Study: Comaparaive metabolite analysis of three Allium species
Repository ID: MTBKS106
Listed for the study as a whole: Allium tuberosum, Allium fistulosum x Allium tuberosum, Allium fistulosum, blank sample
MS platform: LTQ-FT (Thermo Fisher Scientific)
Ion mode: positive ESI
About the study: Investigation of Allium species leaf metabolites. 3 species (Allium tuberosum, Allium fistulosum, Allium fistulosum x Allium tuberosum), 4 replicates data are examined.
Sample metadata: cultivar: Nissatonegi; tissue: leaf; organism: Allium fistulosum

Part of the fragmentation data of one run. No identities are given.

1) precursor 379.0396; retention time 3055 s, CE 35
m/e  Relative
310.0011  333
310.9854  1000

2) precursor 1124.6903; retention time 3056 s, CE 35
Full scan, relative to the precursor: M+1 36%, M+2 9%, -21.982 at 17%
m/e  Relative
994.6132  42
995.5896  67
1038.6570  33
1065.6598  558
1066.6519  1000
1067.6230  54
1096.7344  35
1105.6907  113
1106.6827  246

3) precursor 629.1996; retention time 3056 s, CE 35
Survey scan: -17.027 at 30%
m/e  Relative
314.9056  177
371.2245  178
372.1157  164
415.4301  455
571.6231  169
582.4873  161
584.5143  201
591.3058  293
592.6475  368
593.6925  252
596.8445  185
597.4510  684
610.3982  735
611.3981  1000

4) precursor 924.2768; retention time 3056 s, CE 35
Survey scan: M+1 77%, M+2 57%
m/e  Relative
267.0995  96
281.0081  151
324.9395  136
341.1462  404
355.1089  504
371.0344  270
428.9497  1000
444.8605  225
502.7620  118
548.0717  60
887.2240  78
888.3514  386
889.1454  54
905.4764  109

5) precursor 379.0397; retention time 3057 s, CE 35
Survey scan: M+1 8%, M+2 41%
m/e  Relative
309.9693  330
310.9772  1000

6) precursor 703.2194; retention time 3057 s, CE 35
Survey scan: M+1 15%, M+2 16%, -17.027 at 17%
m/e  Relative
281.0581  214
355.2073  193
370.9854  369
372.1088  224
428.9967  515
430.1042  416
444.9984  421
445.9054  347
503.1885  1000
612.9307  680
666.6075  354
667.5657  401
684.6448  330
685.3987  398

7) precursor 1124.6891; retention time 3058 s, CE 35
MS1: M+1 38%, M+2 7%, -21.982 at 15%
m/e  Relative
994.6195  50
995.5793  69
1038.6777  43
1065.6315  703
1066.6248  1000
1067.6998  45
1096.5692  39
1105.6633  153
1106.6578  252

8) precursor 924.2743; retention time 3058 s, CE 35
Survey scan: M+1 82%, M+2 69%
m/e  Relative
267.1054  167
281.0701  138
325.0030  283
341.0614  388
355.1881  784
370.9220  152
429.0685  1000
445.0425  257
502.9207  103
518.7712  92
863.5112  57
888.0212  382
888.7343  385
905.6518  91

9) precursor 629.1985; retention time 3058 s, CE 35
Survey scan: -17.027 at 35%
m/e  Relative
340.3008  137
415.3538  230
498.9667  167
516.2350  172
556.6703  139
571.3110  130
591.4505  190
592.3513  272
593.2784  194
597.2361  859
598.4181  381
610.4605  942
611.3580  1000
619.6361  133

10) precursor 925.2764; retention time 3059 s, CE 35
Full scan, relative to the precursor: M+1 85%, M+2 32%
m/e  Relative
267.0023  118
281.1478  241
325.1603  151
341.0083  229
355.1115  625
356.1453  173
370.9666  335
428.9805  1000
429.9902  496
446.0026  172
547.9342  93
888.3362  487
889.3854  589
906.9301  110

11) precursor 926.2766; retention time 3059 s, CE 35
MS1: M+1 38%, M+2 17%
m/e  Relative
267.1606  197
325.3000  188
341.1242  308
342.1396  232
355.0648  419
356.1339  264
357.1628  223
428.9321  667
429.9866  691
431.0864  608
889.0599  372
890.6515  1000
907.7441  209
908.7482  192

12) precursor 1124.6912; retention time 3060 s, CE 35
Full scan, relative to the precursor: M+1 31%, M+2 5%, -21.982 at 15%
m/e  Relative
994.6161  39
995.6466  68
1038.6667  33
1065.6442  435
1066.6633  1000
1067.6157  71
1105.8264  114
1106.7035  229

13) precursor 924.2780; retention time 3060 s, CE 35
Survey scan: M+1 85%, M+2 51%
m/e  Relative
267.1431  144
281.1311  167
325.1308  162
341.0232  466
355.1628  595
358.6650  130
371.0283  434
428.9562  1000
444.9334  241
502.9401  164
887.8233  299
888.5829  378
905.7180  144
906.5885  80

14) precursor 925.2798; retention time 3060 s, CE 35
m/e  Relative
281.0969  313
325.0117  304
341.1293  429
355.0027  554
356.1302  404
371.0051  320
372.0610  193
428.9149  1000
430.0069  795
444.8340  294
502.8884  221
888.2163  154
889.1618  495
889.8360  259

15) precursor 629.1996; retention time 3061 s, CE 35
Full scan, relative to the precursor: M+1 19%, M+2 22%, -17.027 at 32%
m/e  Relative
315.1251  119
382.2557  129
405.1481  149
414.3834  113
415.1669  366
416.2690  199
584.5641  117
591.3870  231
592.3992  258
593.4434  200
597.3456  542
610.4626  1000
611.4933  576
612.5110  148

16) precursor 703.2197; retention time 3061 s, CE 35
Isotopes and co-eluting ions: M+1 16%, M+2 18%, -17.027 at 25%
m/e  Relative
355.2331  208
371.0171  271
371.9039  307
429.0052  365
430.0689  509
444.9314  298
445.9234  423
503.1682  1000
504.1629  188
612.8972  809
666.5333  376
667.5043  409
684.5184  324
685.3809  490

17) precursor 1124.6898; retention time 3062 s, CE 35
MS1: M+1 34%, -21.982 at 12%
m/e  Relative
994.6093  35
995.6346  77
1038.6564  43
1065.6577  299
1066.6271  1000
1067.7605  68
1096.6685  31
1105.6750  65
1106.6626  230

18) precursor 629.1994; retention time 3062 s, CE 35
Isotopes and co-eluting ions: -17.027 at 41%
m/e  Relative
315.1175  179
415.1579  294
464.0764  242
571.3539  180
583.0649  197
591.4888  225
592.3820  280
593.4158  257
597.4327  595
599.5019  204
601.5086  164
610.4222  727
611.3211  1000
612.1602  158

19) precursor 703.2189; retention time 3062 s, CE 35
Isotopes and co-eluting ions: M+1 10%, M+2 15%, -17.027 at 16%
m/e  Relative
281.1113  178
341.0495  239
355.0466  337
370.9036  552
428.9697  637
430.0383  408
444.8523  567
445.8892  421
503.1213  1000
613.1335  629
666.5051  528
667.3307  571
684.2134  174
685.1503  706

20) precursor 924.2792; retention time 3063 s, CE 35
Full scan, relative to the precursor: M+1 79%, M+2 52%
m/e  Relative
267.1363  44
281.1599  228
325.1102  150
341.0888  247
355.1652  525
371.0285  257
429.1212  1000
444.9885  155
518.7005  70
650.5716  52
888.0952  371
888.7498  298
905.8939  64
907.3410  47

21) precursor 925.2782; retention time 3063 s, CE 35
m/e  Relative
266.9176  175
281.2361  266
282.1696  130
325.0164  209
340.9984  357
355.1245  524
356.1183  305
371.0454  225
428.9235  1000
429.9825  417
445.1766  219
888.4804  351
889.6501  874
906.4822  314

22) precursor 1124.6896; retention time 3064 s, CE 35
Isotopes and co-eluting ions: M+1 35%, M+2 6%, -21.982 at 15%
m/e  Relative
994.6045  58
995.5988  69
1038.6421  39
1065.6897  774
1066.6482  1000
1067.5769  50
1096.6697  33
1105.6534  178
1106.6841  232

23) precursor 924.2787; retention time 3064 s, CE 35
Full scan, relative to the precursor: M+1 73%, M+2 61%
m/e  Relative
267.0991  117
281.0986  179
325.1486  198
341.0526  390
355.1962  571
370.9637  192
429.0758  1000
444.8899  255
502.8698  125
880.6326  47
888.4112  503
905.5197  81
906.4783  87
907.0942  47

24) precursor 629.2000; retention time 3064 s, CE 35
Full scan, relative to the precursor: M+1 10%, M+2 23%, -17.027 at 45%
m/e  Relative
358.2365  126
415.2042  260
416.2715  241
428.7794  149
495.8129  121
522.4506  129
536.4930  138
584.3989  147
591.2643  160
592.2825  242
597.3325  259
598.3283  141
610.4516  1000
611.3073  887

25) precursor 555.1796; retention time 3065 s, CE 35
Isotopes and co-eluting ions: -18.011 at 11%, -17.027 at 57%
m/e  Relative
427.1375  385
458.2252  506
483.5467  224
498.8029  298
509.5469  209
527.0739  211
529.8710  231
532.9450  312
533.9164  311
536.3319  511
537.0840  357
538.3215  351
542.8256  544
548.4816  1000

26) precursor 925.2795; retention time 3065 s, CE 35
m/e  Relative
267.0246  133
281.2051  217
325.1210  172
327.0203  84
340.9699  355
342.0073  87
355.0456  668
356.1466  84
371.0006  187
429.0424  1000
430.0757  307
444.9076  218
888.4385  556
889.4133  255

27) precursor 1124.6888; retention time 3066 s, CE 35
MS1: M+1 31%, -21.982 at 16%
m/e  Relative
995.6263  71
1038.7584  35
1065.6322  419
1066.6328  1000
1067.6266  66
1096.6465  37
1105.6475  98
1106.6892  284

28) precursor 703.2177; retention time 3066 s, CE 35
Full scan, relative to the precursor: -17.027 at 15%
m/e  Relative
341.0555  243
355.1096  281
370.9423  217
371.8566  245
428.9620  699
430.0936  565
444.9482  510
446.0234  545
503.2139  1000
613.0894  614
666.3806  433
667.3795  684
684.4092  379
685.2899  806

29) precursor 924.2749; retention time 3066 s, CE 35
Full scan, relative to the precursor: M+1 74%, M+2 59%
m/e  Relative
267.0162  101
281.2392  112
325.1478  146
341.1196  332
355.0726  710
371.0145  268
428.9429  1000
445.0416  248
502.9205  71
877.6839  85
888.2283  402
888.9974  198
905.6420  168
906.9453  82

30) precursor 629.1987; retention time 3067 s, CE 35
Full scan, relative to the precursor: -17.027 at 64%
m/e  Relative
315.0952  292
414.0457  173
415.2635  446
416.3844  198
424.2611  161
571.6154  160
591.4413  209
592.3978  425
593.3348  356
596.4671  164
597.1624  591
602.2912  168
610.6042  1000
611.3727  587

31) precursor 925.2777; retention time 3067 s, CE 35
m/e  Relative
281.1082  116
325.0494  122
341.1692  220
342.0864  136
355.1100  512
356.1067  287
370.9559  260
429.0602  1000
430.1528  512
444.9787  161
502.9879  130
503.9260  111
888.3837  315
889.3532  385

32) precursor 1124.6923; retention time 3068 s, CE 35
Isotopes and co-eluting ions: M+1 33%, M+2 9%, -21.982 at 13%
m/e  Relative
994.5925  31
995.6332  73
1038.6980  39
1065.6619  354
1066.6318  1000
1067.7053  70
1096.7654  37
1105.6184  70
1106.6600  266

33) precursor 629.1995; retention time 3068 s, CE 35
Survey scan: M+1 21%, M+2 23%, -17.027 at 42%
m/e  Relative
415.1706  424
417.3405  286
426.6686  265
436.3279  191
568.4855  230
583.1673  189
591.3503  421
592.3585  385
593.4798  232
596.3959  248
597.3820  652
601.5360  217
610.4075  1000
611.4225  908

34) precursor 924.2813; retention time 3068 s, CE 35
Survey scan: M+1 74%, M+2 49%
m/e  Relative
267.0988  117
281.0097  128
325.0395  177
341.0852  498
355.0547  665
370.9805  300
429.0514  1000
445.0327  266
502.8307  209
518.8283  78
887.7614  126
888.5576  594
905.2336  62
906.1252  97

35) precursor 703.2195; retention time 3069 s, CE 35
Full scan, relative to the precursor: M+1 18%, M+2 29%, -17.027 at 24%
m/e  Relative
267.1848  215
341.0603  340
370.8590  374
371.9745  290
428.9730  739
430.0245  643
444.8650  746
445.9503  562
503.1185  790
613.1475  662
666.4037  349
667.4068  687
684.7685  456
685.3726  1000

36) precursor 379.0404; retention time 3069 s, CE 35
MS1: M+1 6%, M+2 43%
m/e  Relative
309.9976  294
310.9790  1000

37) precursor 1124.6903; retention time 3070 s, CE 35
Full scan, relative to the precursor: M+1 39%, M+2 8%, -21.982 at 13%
m/e  Relative
994.4636  37
995.5721  76
1038.5900  34
1065.6304  390
1066.6276  1000
1067.6772  68
1096.6118  39
1105.6273  80
1106.6599  261

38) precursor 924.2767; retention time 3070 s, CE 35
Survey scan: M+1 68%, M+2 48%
m/e  Relative
267.0562  162
281.0931  123
324.9659  181
326.9341  57
341.1414  292
355.0959  578
370.9628  303
428.9529  1000
444.9109  285
810.5089  55
887.2339  103
887.8642  150
888.6301  354
906.4705  76

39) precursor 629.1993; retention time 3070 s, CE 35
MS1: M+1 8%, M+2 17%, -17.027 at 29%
m/e  Relative
283.2530  142
357.0900  141
377.3917  203
415.2241  417
447.1459  165
514.0010  254
555.7510  163
569.5956  139
583.6968  155
591.3644  299
592.3402  175
597.1504  833
610.3405  1000
611.2326  520

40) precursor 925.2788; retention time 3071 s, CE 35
m/e  Relative
281.1788  125
325.0957  296
340.9956  327
342.1128  184
355.1505  593
356.0465  209
370.8820  186
428.9875  1000
430.0622  364
444.9506  195
445.9236  149
888.5364  241
889.6348  405
906.8035  133

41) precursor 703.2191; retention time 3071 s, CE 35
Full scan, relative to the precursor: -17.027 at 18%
m/e  Relative
267.1376  147
341.0043  175
355.0517  264
371.0505  360
372.1212  175
428.9686  370
429.9972  495
444.9878  384
446.0355  295
503.2254  429
612.9877  447
666.5010  399
667.5248  413
685.3387  1000

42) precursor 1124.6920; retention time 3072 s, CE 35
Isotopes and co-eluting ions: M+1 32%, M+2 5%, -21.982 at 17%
m/e  Relative
995.5667  64
1038.6340  47
1065.8085  333
1066.6361  1000
1067.6748  81
1096.5574  47
1105.8428  70
1106.6594  271

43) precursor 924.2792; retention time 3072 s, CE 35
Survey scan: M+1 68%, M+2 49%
m/e  Relative
267.0308  104
281.0232  145
325.0225  249
340.9272  300
355.1215  582
358.8807  44
371.0006  248
428.9503  1000
444.9346  190
502.8667  92
877.2875  63
887.1146  43
888.6618  374
905.7354  109

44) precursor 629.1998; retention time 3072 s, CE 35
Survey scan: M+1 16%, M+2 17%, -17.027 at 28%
m/e  Relative
371.9368  149
415.2243  321
437.2715  191
474.5358  152
485.1726  250
517.3552  160
536.4633  238
576.3489  194
591.4308  312
593.3481  260
597.1330  367
607.7682  135
610.4418  921
611.4375  1000

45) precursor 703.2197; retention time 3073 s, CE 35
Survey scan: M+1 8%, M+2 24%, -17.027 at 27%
m/e  Relative
355.1196  218
356.1815  325
370.8920  372
429.0362  669
430.0742  526
444.9014  438
445.8366  486
503.2181  889
613.0257  862
666.5452  585
667.5956  420
684.7987  777
685.4256  1000
686.2645  484

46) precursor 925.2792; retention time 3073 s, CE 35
m/e  Relative
266.8941  104
281.1265  193
325.0563  165
341.0991  397
355.0884  636
356.1088  149
370.9435  206
429.0624  1000
430.0530  250
445.0150  231
518.8995  138
888.1884  354
888.8975  209
889.6194  415

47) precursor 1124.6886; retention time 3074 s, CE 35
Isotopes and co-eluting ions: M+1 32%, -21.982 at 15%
m/e  Relative
994.6117  38
995.5815  64
1038.6990  51
1065.5795  290
1066.5812  1000
1067.6871  89
1096.6581  36
1105.5626  54
1106.6498  278

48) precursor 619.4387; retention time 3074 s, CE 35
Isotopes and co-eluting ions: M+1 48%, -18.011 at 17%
m/e  Relative
340.7553  105
352.3181  223
393.4218  116
407.1796  266
437.1363  104
525.5598  156
526.5057  544
527.4748  140
573.4920  252
583.5236  163
590.4529  120
600.3715  566
601.4993  1000
604.4431  131

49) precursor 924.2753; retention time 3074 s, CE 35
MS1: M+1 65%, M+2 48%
m/e  Relative
267.1273  75
281.0032  137
325.0834  211
341.0981  339
355.1719  539
370.8771  188
429.0301  1000
445.0086  296
518.7418  103
576.7623  48
888.0278  255
888.7195  126
905.2829  52
906.9119  92

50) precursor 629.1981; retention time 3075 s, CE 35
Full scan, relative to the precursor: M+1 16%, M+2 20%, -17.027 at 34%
m/e  Relative
208.2070  203
308.9344  154
374.1618  214
415.2983  395
416.1609  200
571.2943  220
586.9233  191
591.2076  210
592.3583  457
593.2714  523
596.7499  139
597.3798  312
610.4468  1000
611.3640  565

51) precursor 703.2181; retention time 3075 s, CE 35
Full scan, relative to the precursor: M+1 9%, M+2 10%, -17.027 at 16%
m/e  Relative
281.0754  312
314.8526  300
355.9766  213
370.9927  459
428.9500  754
430.0009  595
444.8870  566
445.9037  460
503.2140  792
613.0657  644
666.3581  307
667.3278  626
684.4821  290
685.2776  1000

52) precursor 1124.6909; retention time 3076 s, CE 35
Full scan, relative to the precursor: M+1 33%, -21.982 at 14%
m/e  Relative
994.6099  37
995.6226  73
1038.6029  49
1065.6505  319
1066.6479  1000
1067.7537  84
1105.8081  77
1106.6772  240

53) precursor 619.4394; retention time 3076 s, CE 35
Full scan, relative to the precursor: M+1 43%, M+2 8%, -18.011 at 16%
m/e  Relative
221.1280  324
352.2687  329
353.3373  249
366.3475  166
378.3600  192
391.4382  222
407.1752  211
526.3730  643
527.3094  620
561.3666  192
582.6326  215
587.2985  188
600.3698  782
601.4109  1000

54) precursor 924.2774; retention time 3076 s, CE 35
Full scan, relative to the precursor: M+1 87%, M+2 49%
m/e  Relative
267.2140  102
281.0993  221
325.0508  203
340.9879  332
355.2209  764
370.9903  203
429.0580  1000
444.8024  116
502.9635  48
518.8195  102
887.8937  292
888.6874  316
905.4737  63
906.5295  69

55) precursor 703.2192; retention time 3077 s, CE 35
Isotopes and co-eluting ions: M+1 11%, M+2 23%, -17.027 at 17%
m/e  Relative
281.1523  139
354.9988  141
371.1753  257
429.0042  623
430.1465  323
444.9644  359
445.9750  288
503.1660  682
612.9846  641
666.3986  370
667.3475  416
684.5775  267
685.3571  1000
686.3585  183

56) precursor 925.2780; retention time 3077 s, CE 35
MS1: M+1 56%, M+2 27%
m/e  Relative
281.2100  186
325.1343  217
341.0419  450
342.1805  205
355.1510  503
356.1768  157
370.9766  295
428.9836  1000
430.0273  358
444.7738  142
445.8860  108
888.1839  202
889.0038  405
906.5851  111

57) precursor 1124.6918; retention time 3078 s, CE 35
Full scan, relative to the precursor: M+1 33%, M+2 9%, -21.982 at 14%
m/e  Relative
995.5667  63
1065.5837  258
1066.5869  1000
1067.5946  62
1096.7074  36
1105.7847  72
1106.6724  225

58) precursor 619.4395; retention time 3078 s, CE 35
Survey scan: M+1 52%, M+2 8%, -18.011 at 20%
m/e  Relative
221.1290  146
233.2500  94
352.4259  145
353.1893  132
525.4263  174
526.3095  406
527.4456  474
539.3131  156
573.6118  106
582.4952  158
583.4806  185
600.3120  291
601.5262  1000
603.4993  98

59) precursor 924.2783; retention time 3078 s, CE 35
m/e  Relative
267.1826  99
281.2607  153
325.0299  185
341.1442  327
355.1403  590
371.0379  253
429.0597  1000
444.8707  221
502.7504  119
518.9308  55
887.5688  98
888.4444  549
891.6090  49
905.5374  70

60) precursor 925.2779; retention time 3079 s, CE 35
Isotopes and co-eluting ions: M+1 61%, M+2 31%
m/e  Relative
281.1445  393
325.0687  260
341.0593  485
342.1632  158
355.0578  800
356.0812  374
371.0717  316
372.0109  173
429.0247  1000
430.0531  930
444.9543  273
888.5920  573
889.6394  592
907.6353  171

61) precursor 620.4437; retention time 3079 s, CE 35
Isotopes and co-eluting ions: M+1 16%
m/e  Relative
221.1773  176
286.8403  191
297.6754  133
353.1953  198
408.3724  133
437.2704  355
527.3808  392
528.5433  333
561.1172  138
574.5161  178
584.3244  368
589.3409  347
601.3923  879
602.4749  1000

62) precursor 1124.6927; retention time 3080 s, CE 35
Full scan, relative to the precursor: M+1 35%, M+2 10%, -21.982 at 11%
m/e  Relative
994.5662  41
995.6639  89
1038.7419  50
1065.6626  519
1066.6415  1000
1067.7167  70
1096.6559  35
1105.7485  122
1106.6818  254

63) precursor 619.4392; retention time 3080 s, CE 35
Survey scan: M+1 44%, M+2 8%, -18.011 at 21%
m/e  Relative
221.1476  179
352.2614  341
353.4066  158
437.3146  293
526.4067  301
527.3991  424
539.6282  161
583.3602  291
586.9238  146
587.6306  144
590.5750  136
600.3878  748
601.3969  1000
602.5003  136

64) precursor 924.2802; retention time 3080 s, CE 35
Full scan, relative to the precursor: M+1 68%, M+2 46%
m/e  Relative
267.0433  63
281.0149  194
296.9700  67
324.9940  120
341.0103  246
355.1387  472
371.0527  168
428.9720  1000
444.8810  193
502.7787  68
518.7944  94
887.9580  124
888.6311  427
905.4152  57

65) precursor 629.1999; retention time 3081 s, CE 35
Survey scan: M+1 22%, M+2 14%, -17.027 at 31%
m/e  Relative
299.9164  101
371.3837  108
415.2246  1000
416.1918  130
484.4397  154
592.6299  192
593.5546  324
597.3206  245
610.3181  488
611.4396  774
612.7091  108
613.6402  132
619.9787  124
621.0120  109

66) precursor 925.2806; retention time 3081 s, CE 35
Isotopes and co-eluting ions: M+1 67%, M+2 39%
m/e  Relative
267.0352  167
281.0551  153
325.0255  314
341.0526  380
342.0416  180
355.0607  742
356.0644  236
370.9108  361
428.9846  1000
430.0853  491
444.8856  241
502.6810  192
888.6428  621
889.6369  259

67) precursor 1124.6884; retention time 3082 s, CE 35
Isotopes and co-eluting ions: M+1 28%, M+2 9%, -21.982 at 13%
m/e  Relative
994.6538  52
995.6215  81
1037.6881  32
1038.6582  33
1065.6230  725
1066.6001  1000
1067.6544  53
1096.6482  40
1105.6165  160
1106.6227  248

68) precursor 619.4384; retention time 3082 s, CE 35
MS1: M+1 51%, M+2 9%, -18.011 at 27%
m/e  Relative
352.2922  255
353.3722  133
389.2789  114
407.1642  190
437.3439  345
526.3094  453
527.4119  300
545.3478  157
559.0076  134
573.4816  110
583.3732  155
587.2392  130
600.4207  536
601.4055  1000

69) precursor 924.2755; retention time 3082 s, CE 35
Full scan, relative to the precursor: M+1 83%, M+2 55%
m/e  Relative
267.0912  104
281.1122  139
325.1328  119
341.0334  399
355.0876  549
371.0209  245
429.0407  1000
444.8663  157
502.8796  223
626.2438  77
650.5191  102
887.6133  91
888.4523  637
906.8006  109

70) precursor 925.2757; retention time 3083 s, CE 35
m/e  Relative
267.1543  81
281.1237  74
325.0168  197
341.1197  314
355.0209  607
356.1243  139
371.1741  211
428.9323  1000
430.0432  243
445.0561  108
446.0764  103
502.8334  128
888.4360  371
889.4459  307

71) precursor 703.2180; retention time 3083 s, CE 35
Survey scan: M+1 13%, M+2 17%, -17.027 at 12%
m/e  Relative
281.1244  257
341.0443  196
356.0027  196
370.9897  283
429.0638  518
429.9800  352
444.9004  387
445.8962  285
503.1296  1000
613.0409  468
666.3224  245
667.4623  629
684.7291  547
685.3853  810

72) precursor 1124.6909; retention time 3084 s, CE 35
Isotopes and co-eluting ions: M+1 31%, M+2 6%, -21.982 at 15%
m/e  Relative
994.6377  47
995.6071  74
1038.6167  42
1065.6643  646
1066.6633  1000
1067.7401  60
1096.7362  40
1105.6538  139
1106.6653  262

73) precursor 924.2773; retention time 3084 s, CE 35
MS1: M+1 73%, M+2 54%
m/e  Relative
281.1135  129
325.1453  122
341.0187  280
355.1273  430
371.0250  233
415.1001  38
429.0643  1000
444.9868  152
503.0436  96
518.8228  44
650.4776  74
887.7711  133
888.4988  279
907.1143  39

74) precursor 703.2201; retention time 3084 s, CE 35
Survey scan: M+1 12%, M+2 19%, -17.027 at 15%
m/e  Relative
355.1387  245
370.9181  262
371.9496  239
429.0028  611
430.1274  368
444.9601  378
446.0024  446
503.1810  1000
504.3128  150
612.9565  570
666.7734  557
667.7272  445
684.6687  380
685.3632  805

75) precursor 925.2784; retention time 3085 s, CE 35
m/e  Relative
281.0875  189
325.1145  148
341.0187  357
342.1098  149
355.0044  445
356.0308  158
370.9664  258
371.9817  91
428.9340  1000
430.0089  366
444.9460  129
445.7634  94
888.4581  316
889.5662  368

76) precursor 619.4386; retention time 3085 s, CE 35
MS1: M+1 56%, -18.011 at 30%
m/e  Relative
221.2776  232
347.1947  149
352.3278  229
365.7396  154
437.3126  486
526.5136  281
527.3463  156
561.5286  151
573.4107  181
583.4708  159
587.2352  203
600.4566  683
601.4903  1000
610.0640  194

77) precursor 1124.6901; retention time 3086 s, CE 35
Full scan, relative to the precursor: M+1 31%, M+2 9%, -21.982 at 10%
m/e  Relative
994.6650  30
995.5710  65
1038.7141  31
1065.6539  358
1066.6500  1000
1067.6066  60
1096.6680  33
1105.7552  79
1106.6886  244

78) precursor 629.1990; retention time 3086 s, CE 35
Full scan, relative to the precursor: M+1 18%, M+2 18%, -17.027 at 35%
m/e  Relative
283.2497  75
386.4277  75
415.2502  1000
416.0790  247
436.2825  171
506.3475  127
582.6092  73
591.1315  104
592.3115  110
593.4370  147
597.2458  199
610.5384  542
611.3824  306
619.7177  111

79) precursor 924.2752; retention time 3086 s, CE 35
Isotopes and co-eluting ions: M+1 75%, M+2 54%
m/e  Relative
267.0751  112
281.1266  162
325.1093  186
340.9141  352
355.1581  544
371.0481  246
429.0622  1000
444.9409  96
502.9509  116
518.7444  39
887.5996  123
888.5828  434
905.3411  56
906.3485  49

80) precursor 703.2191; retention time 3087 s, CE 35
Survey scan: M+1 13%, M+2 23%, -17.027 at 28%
m/e  Relative
223.0738  162
281.2075  166
372.1035  186
429.0657  471
430.0151  474
444.9224  529
445.9691  310
503.2045  744
613.0561  356
665.3058  174
666.4173  435
667.5430  431
684.6088  330
685.4059  1000

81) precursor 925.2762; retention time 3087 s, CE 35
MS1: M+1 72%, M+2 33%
m/e  Relative
281.0736  124
325.0160  148
341.1139  337
355.0425  655
356.0294  165
370.9699  226
428.9849  1000
430.1296  178
444.8474  194
502.8366  142
888.0406  193
888.6594  183
889.5206  267
906.7520  100

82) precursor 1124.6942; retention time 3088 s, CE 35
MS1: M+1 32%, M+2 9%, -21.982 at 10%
m/e  Relative
994.5399  38
995.5752  62
1038.7426  34
1065.6515  337
1066.6406  1000
1067.7263  65
1096.6433  31
1105.7505  87
1106.6401  246

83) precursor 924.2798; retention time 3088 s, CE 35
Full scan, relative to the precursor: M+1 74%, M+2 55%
m/e  Relative
267.0722  108
281.0644  100
325.0231  259
341.1152  290
355.1230  480
370.9025  197
428.9876  1000
444.8887  252
502.7224  115
518.8753  69
650.7534  50
887.5507  128
888.4625  449
906.1748  78

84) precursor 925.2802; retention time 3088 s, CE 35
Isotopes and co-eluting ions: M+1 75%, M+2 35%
m/e  Relative
281.1368  197
325.1780  107
341.1169  364
355.0194  586
356.1714  194
370.9644  254
428.9634  1000
430.0697  292
444.9199  210
502.8799  112
887.8996  187
888.8386  722
889.7048  185
907.3712  106

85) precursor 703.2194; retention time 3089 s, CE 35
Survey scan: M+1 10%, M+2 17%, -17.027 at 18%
m/e  Relative
342.0195  243
355.0865  349
356.0022  266
370.9482  413
371.9834  416
429.0681  1000
430.0941  674
444.7898  667
445.9545  642
503.2179  761
612.9784  367
666.6841  427
667.5859  595
685.3677  812

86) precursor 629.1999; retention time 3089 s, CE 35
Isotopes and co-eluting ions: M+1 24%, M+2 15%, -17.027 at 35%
m/e  Relative
327.2902  223
371.1102  189
415.1984  922
456.3246  250
545.5114  172
585.6663  285
591.2546  766
592.3920  476
593.4197  344
594.3947  225
597.2263  507
604.1849  215
610.3835  988
611.3037  1000

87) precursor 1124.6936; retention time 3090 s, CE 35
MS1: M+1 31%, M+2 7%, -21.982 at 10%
m/e  Relative
995.6407  79
1038.6321  42
1065.7399  369
1066.6730  1000
1067.6160  67
1096.7190  37
1105.6709  65
1106.6721  286

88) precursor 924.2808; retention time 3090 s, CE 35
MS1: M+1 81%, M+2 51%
m/e  Relative
267.0173  48
281.1087  256
324.9337  179
341.0177  240
355.0489  599
357.9644  51
371.1216  222
428.9241  1000
444.9745  204
502.9998  51
518.5892  45
887.8621  172
888.6806  411
906.5927  47

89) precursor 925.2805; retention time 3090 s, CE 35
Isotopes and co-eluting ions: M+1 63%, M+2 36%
m/e  Relative
281.0375  270
325.1025  225
341.0768  493
342.1652  144
355.0717  576
355.9671  344
370.7979  333
429.0043  1000
430.1416  628
445.0190  271
887.7271  117
889.0731  635
889.7258  224
907.6812  308

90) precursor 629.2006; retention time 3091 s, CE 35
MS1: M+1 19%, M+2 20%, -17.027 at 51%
m/e  Relative
327.2341  137
385.8384  189
415.2584  1000
416.1392  316
570.2644  225
571.4421  185
582.2780  179
591.3106  184
592.3484  639
593.2977  221
597.0844  460
609.4388  193
610.3991  748
611.4045  734

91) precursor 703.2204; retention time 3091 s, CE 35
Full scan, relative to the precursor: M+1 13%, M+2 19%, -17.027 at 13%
m/e  Relative
354.9957  393
356.0651  244
370.9231  294
371.8708  399
428.9363  750
430.0555  568
444.9611  812
446.0175  528
503.2400  579
613.0266  488
665.3047  236
666.5550  623
667.5139  548
685.3470  1000
